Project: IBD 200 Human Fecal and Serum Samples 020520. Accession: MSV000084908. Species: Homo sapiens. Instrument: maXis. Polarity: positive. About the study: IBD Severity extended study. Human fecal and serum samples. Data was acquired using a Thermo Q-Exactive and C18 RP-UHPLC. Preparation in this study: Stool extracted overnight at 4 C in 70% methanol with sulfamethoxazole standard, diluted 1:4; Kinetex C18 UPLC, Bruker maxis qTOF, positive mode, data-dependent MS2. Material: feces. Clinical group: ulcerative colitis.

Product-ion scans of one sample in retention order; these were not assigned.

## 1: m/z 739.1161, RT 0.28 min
-----
118.0841, int 100
622.0289, int 32
101.0582, int 22
100.0741, int 13
119.0875, int 10
644.0026, int 5
623.0303, int 4
-----

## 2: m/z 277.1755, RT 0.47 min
-----
110.9734, int 100
156.9783, int 60
128.9840, int 40
174.9883, int 39
138.9685, int 29
146.9941, int 21
192.9999, int 19
165.0044, int 7
56.9643, int 7
175.9928, int 6
-----

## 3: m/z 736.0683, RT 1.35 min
-----
644.0094, int 100
645.0124, int 20
115.0365, int 14
622.0342, int 6
646.0038, int 4
-----

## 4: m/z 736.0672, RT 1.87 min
-----
644.0102, int 100
645.0130, int 15
115.0351, int 11
64.9755, int 5
-----

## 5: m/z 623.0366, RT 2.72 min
-----
623.0316, int 100
540.0045, int 75
477.9883, int 29
558.0162, int 27
393.9703, int 14
455.9879, int 12
475.9908, int 11
415.9655, int 10
413.9753, int 9
541.0077, int 8
-----

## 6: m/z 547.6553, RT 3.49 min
-----
403.0928, int 100
404.0987, int 20
405.0898, int 15
361.2167, int 8
490.2627, int 8
133.0859, int 7
129.0984, int 5
545.2181, int 5
89.0591, int 5
86.0954, int 5
-----

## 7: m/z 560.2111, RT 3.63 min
-----
403.0940, int 100
404.0960, int 29
385.0836, int 12
126.0882, int 7
405.0945, int 6
421.1025, int 6
403.7030, int 5
386.0889, int 4
302.0646, int 4
-----

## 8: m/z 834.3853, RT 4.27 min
-----
180.0995, int 100
305.1829, int 36
181.1021, int 18
530.1957, int 9
306.1790, int 6
303.1764, int 4
532.1933, int 4
-----

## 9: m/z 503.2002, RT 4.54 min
-----
422.1665, int 100
422.6696, int 41
503.1928, int 37
263.0594, int 34
399.1651, int 19
272.0645, int 16
399.6666, int 12
423.1773, int 10
127.0367, int 10
363.0635, int 9
-----

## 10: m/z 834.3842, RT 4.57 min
-----
180.0993, int 100
530.1954, int 32
305.1843, int 27
181.1029, int 14
531.1984, int 10
306.1873, int 6
532.1910, int 4
-----

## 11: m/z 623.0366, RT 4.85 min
-----
623.0314, int 100
540.0056, int 88
477.9854, int 34
558.0177, int 25
393.9691, int 17
455.9847, int 14
475.9893, int 14
541.0090, int 11
415.9693, int 10
413.9785, int 9
-----

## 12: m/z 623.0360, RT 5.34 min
-----
623.0302, int 100
540.0059, int 78
477.9870, int 32
558.0165, int 29
475.9945, int 19
455.9852, int 18
393.9689, int 17
541.0103, int 10
413.9767, int 9
415.9721, int 9
-----

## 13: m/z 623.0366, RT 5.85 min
-----
623.0319, int 100
540.0054, int 95
477.9872, int 31
558.0134, int 27
475.9930, int 19
455.9850, int 17
413.9737, int 14
393.9692, int 14
541.0093, int 13
415.9710, int 13
-----

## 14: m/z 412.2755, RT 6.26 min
-----
357.2775, int 100
358.2777, int 20
247.1655, int 9
261.1893, int 9
135.1131, int 8
176.1504, int 8
203.1784, int 8
161.1265, int 7
331.0891, int 7
175.1454, int 6
-----

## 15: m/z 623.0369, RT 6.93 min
-----
623.0305, int 100
540.0058, int 77
477.9884, int 35
558.0161, int 27
475.9924, int 19
393.9711, int 13
415.9710, int 13
455.9904, int 12
331.9530, int 8
413.9759, int 8
-----

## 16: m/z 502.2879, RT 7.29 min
-----
451.2717, int 100
433.2607, int 71
415.2527, int 42
397.2414, int 27
452.2731, int 26
434.2683, int 20
416.2507, int 18
398.2442, int 7
435.2652, int 5
453.2731, int 5
-----

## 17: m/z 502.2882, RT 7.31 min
-----
451.2716, int 100
433.2602, int 71
415.2498, int 56
452.2731, int 26
397.2408, int 24
434.2654, int 16
416.2596, int 12
453.2774, int 7
398.2397, int 5
469.2812, int 4
-----

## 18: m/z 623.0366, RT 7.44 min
-----
623.0300, int 100
540.0034, int 85
558.0172, int 34
477.9892, int 25
455.9864, int 19
475.9899, int 17
415.9749, int 13
393.9735, int 12
413.9739, int 10
541.0064, int 10
-----

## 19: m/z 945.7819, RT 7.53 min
-----
345.2358, int 100
641.4925, int 22
346.2390, int 21
640.4906, int 20
639.4848, int 12
643.4812, int 11
642.4968, int 7
645.4975, int 6
-----

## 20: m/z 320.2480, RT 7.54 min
-----
83.0845, int 100
121.0974, int 79
79.0536, int 67
149.1301, int 64
123.1143, int 62
139.1087, int 58
233.1119, int 54
-----

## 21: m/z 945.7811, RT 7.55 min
-----
345.2361, int 100
641.4868, int 27
640.4903, int 19
346.2375, int 16
639.4791, int 11
643.4777, int 11
642.4863, int 5
323.2496, int 3
644.4877, int 3
-----

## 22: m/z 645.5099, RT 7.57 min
-----
345.2356, int 100
346.2386, int 30
361.2256, int 13
343.2108, int 7
379.2349, int 4
359.2313, int 3
-----

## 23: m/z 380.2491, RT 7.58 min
-----
339.2181, int 100
357.2276, int 27
321.2097, int 26
340.2208, int 14
322.2163, int 7
153.0191, int 5
343.2117, int 5
237.1111, int 4
130.9973, int 4
-----

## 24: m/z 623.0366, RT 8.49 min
-----
623.0318, int 100
540.0056, int 89
477.9912, int 33
558.0175, int 27
415.9701, int 17
455.9887, int 16
393.9684, int 14
475.9915, int 13
413.9728, int 12
331.9512, int 12
-----

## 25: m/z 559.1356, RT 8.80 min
-----
559.1292, int 100
357.0714, int 4
-----

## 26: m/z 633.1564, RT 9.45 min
-----
633.1498, int 100
357.0670, int 6
356.0677, int 3
355.0659, int 2
223.0615, int 2
358.0666, int 2
373.0924, int 2
285.0041, int 2
287.0044, int 2
372.1016, int 1
-----

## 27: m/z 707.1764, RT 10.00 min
-----
707.1714, int 100
342.7711, int 4
293.1277, int 4
353.1855, int 3
361.0194, int 3
552.3306, int 3
-----

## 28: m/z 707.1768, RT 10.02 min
-----
707.1685, int 100
357.0679, int 4
356.0684, int 4
223.0609, int 3
355.0687, int 2
285.0097, int 2
299.0646, int 2
373.0917, int 1
359.0251, int 1
224.0644, int 1
-----

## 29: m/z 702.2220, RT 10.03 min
-----
355.0687, int 100
223.0608, int 40
359.0299, int 36
299.0588, int 34
356.0669, int 31
371.0979, int 28
429.0917, int 25
301.0582, int 20
430.0844, int 15
224.0643, int 15
-----

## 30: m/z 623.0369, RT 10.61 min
-----
623.0321, int 100
540.0053, int 77
477.9861, int 29
558.0158, int 25
393.9688, int 19
475.9942, int 17
455.9843, int 13
415.9672, int 10
541.0083, int 8
331.9533, int 7
-----

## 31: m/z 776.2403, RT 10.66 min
-----
355.0677, int 100
371.0988, int 94
299.0589, int 55
223.0612, int 40
356.0704, int 38
359.0277, int 33
429.0874, int 28
297.0815, int 26
372.0946, int 25
373.0923, int 21
-----

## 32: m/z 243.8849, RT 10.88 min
-----
124.0852, int 100
148.0828, int 25
115.9620, int 13
143.9683, int 11
83.0604, int 10
133.9718, int 9
185.0835, int 7
202.1078, int 7
135.9662, int 7
161.9650, int 6
-----

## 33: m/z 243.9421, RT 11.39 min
-----
124.0849, int 100
148.0833, int 18
83.0583, int 12
133.9720, int 9
118.9632, int 6
107.0566, int 5
74.9372, int 5
151.9823, int 5
-----

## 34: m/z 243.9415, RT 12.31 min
-----
124.0843, int 100
107.0592, int 22
148.0845, int 16
165.1101, int 11
107.9654, int 9
133.9704, int 7
83.0579, int 6
66.0324, int 5
-----

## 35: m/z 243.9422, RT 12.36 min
-----
124.0846, int 100
148.0839, int 14
107.0583, int 11
115.9632, int 5
133.9689, int 5
220.8780, int 4
107.9626, int 4
83.0590, int 3
-----

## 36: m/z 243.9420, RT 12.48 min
-----
124.0844, int 100
148.0845, int 31
107.0584, int 16
165.1108, int 10
135.9664, int 9
83.0587, int 6
133.9734, int 6
92.9465, int 5
210.8755, int 5
66.0379, int 4
-----

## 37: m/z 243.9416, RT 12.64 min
-----
124.0846, int 100
148.0855, int 14
83.0588, int 11
115.9626, int 8
107.0573, int 6
148.0637, int 5
66.0340, int 5
165.1100, int 4
133.9730, int 4
-----

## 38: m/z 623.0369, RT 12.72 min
-----
623.0325, int 100
540.0057, int 85
216.9205, int 50
477.9823, int 34
158.9623, int 31
558.0239, int 25
200.9482, int 22
476.0133, int 21
455.9838, int 13
195.0966, int 12
-----

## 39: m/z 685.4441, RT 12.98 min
-----
685.4349, int 100
226.9501, int 15
216.9204, int 13
218.9176, int 10
90.9755, int 7
158.9601, int 5
148.9827, int 5
80.9458, int 4
123.0405, int 3
352.8970, int 2
-----

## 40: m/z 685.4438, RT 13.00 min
-----
685.4351, int 100
226.9486, int 11
158.9606, int 10
90.9741, int 6
216.9230, int 5
200.9481, int 3
261.0809, int 2
411.2273, int 2
-----

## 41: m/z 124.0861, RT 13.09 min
-----
106.0629, int 100
121.0855, int 71
120.0781, int 55
79.0535, int 51
122.0918, int 49
107.0702, int 49
77.0372, int 47
105.0436, int 18
65.0376, int 12
83.0583, int 10
-----

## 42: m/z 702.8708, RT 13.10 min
-----
226.9487, int 100
158.9612, int 29
362.9234, int 28
216.9195, int 11
90.9755, int 7
200.9502, int 7
294.9289, int 6
252.8760, int 5
370.8822, int 5
498.9025, int 5
-----

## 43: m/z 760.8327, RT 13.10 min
-----
226.9491, int 100
352.8967, int 30
158.9626, int 30
216.9209, int 25
420.8828, int 20
362.9228, int 14
101.0688, int 14
218.9206, int 13
422.8800, int 12
200.9507, int 8
-----

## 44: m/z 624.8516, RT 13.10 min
-----
622.0295, int 100
226.9495, int 24
623.0303, int 19
216.9213, int 11
540.0037, int 9
558.0151, int 7
158.9625, int 6
200.9501, int 5
90.9770, int 5
218.9218, int 4
-----

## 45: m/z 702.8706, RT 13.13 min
-----
226.9488, int 100
362.9248, int 20
158.9620, int 12
430.9115, int 12
200.9475, int 6
90.9746, int 6
179.1002, int 3
227.9556, int 3
-----

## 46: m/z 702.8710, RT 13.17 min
-----
226.9489, int 100
362.9220, int 16
158.9616, int 13
294.9351, int 8
430.9151, int 7
90.9737, int 6
200.9504, int 4
-----
